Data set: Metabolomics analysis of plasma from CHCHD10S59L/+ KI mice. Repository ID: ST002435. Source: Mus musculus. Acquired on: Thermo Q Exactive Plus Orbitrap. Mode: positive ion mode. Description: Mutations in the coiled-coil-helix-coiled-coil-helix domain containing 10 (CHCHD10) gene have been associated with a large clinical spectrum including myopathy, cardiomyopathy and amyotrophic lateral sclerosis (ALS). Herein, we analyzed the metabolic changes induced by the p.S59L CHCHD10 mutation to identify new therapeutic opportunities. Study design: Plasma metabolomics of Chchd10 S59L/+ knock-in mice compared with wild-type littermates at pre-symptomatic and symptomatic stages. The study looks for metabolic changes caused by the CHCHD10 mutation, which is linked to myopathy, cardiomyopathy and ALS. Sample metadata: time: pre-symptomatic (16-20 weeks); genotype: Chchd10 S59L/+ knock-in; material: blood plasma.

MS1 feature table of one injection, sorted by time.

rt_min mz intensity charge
15.20 145.097 8.9e5 -
15.20 173.092 1.9e6 1
15.20 205.119 7.8e5 -
15.22 154.005 4.6e5 -
15.23 124.087 1.3e6 -
15.23 112.979 1.0e6 -
15.23 235.130 3.4e5 -
15.23 61.041 6.8e5 -
15.24 70.066 4.2e5 -
15.25 112.979 8.6e5 -
15.25 159.077 7.8e5 -
15.26 88.076 1.3e6 -
15.26 292.966 4.5e5 -
15.27 330.132 1.1e6 -
15.27 112.979 1.1e6 -
15.27 74.097 7.4e5 -
15.27 442.185 5.8e5 -
15.27 144.066 1.5e6 -
15.27 159.077 1.2e6 -
15.28 120.102 3.7e5 -
15.29 184.109 3.6e5 -
15.30 88.076 1.3e6 -
15.31 122.097 2.1e6 -
15.31 304.163 6.1e5 -
15.32 261.040 7.6e5 -
15.32 215.034 6.7e5 -
15.33 131.082 2.6e6 -
15.33 112.979 1.3e6 -
15.34 256.061 8.3e5 -
15.34 106.087 1.6e6 -
15.34 178.085 1.2e6 -
15.34 88.040 5.9e5 -
15.35 507.126 1.3e6 1
15.35 88.076 1.2e6 -
15.35 60.045 5.4e5 -
15.35 70.066 3.9e5 -
15.35 293.231 3.6e5 -
15.36 83.061 1.6e6 -
15.36 233.045 7.3e5 -
15.36 522.090 6.9e5 -
15.36 151.116 4.1e5 -
15.36 273.040 4.0e5 -
15.37 106.087 1.4e6 1
15.37 112.076 6.4e5 -
15.37 102.092 5.0e5 -
15.37 71.953 3.4e5 -
15.38 188.075 8.0e5 -
15.38 88.040 6.3e5 -
15.38 60.045 4.6e5 -
15.38 74.061 8.0e5 -
15.39 190.091 6.4e5 -
15.40 293.045 8.4e5 -
15.40 60.045 5.8e5 -
15.41 61.041 6.5e5 -
15.42 106.087 1.6e6 -
15.42 154.005 7.7e5 -
15.42 88.040 5.7e5 -
15.43 624.141 5.2e5 -
15.43 147.085 4.7e5 -
15.43 334.162 4.4e5 -
15.44 293.227 4.6e5 -
15.44 296.106 6.5e5 -
15.44 84.082 4.8e5 -
15.44 623.138 2.1e6 -
15.44 88.040 6.5e5 -
15.44 60.045 5.4e5 -
15.44 232.929 5.4e5 -
15.44 103.124 3.9e5 -
15.45 72.082 7.1e5 -
15.45 496.065 5.1e5 -
15.45 70.066 4.2e5 -
15.45 287.056 3.8e5 -
15.45 126.990 6.0e5 -
15.45 292.968 5.7e5 -
15.45 333.051 5.5e5 -
15.46 144.102 4.5e5 -
15.46 489.000 4.7e5 -
15.47 84.082 6.0e5 -
15.48 106.087 1.4e6 -
15.48 296.972 3.9e5 -
15.48 208.040 2.5e6 -
15.48 661.085 1.6e6 1
15.48 676.049 1.1e6 1
15.48 114.055 8.5e5 -
15.48 214.918 8.3e5 -
15.48 372.072 7.8e5 -
15.48 433.009 6.9e5 -
15.48 255.945 6.9e5 -
15.48 335.039 5.4e5 -
15.48 71.953 4.2e5 -
15.48 273.956 4.2e5 -
15.48 371.076 4.2e5 -
15.48 70.066 3.9e5 -
15.48 112.979 1.5e6 -
15.48 414.999 6.2e5 -
15.49 185.024 2.0e6 -
15.49 60.045 4.5e5 -
15.49 291.013 3.4e5 -
15.50 86.061 1.0e6 -
15.50 88.040 6.5e5 -
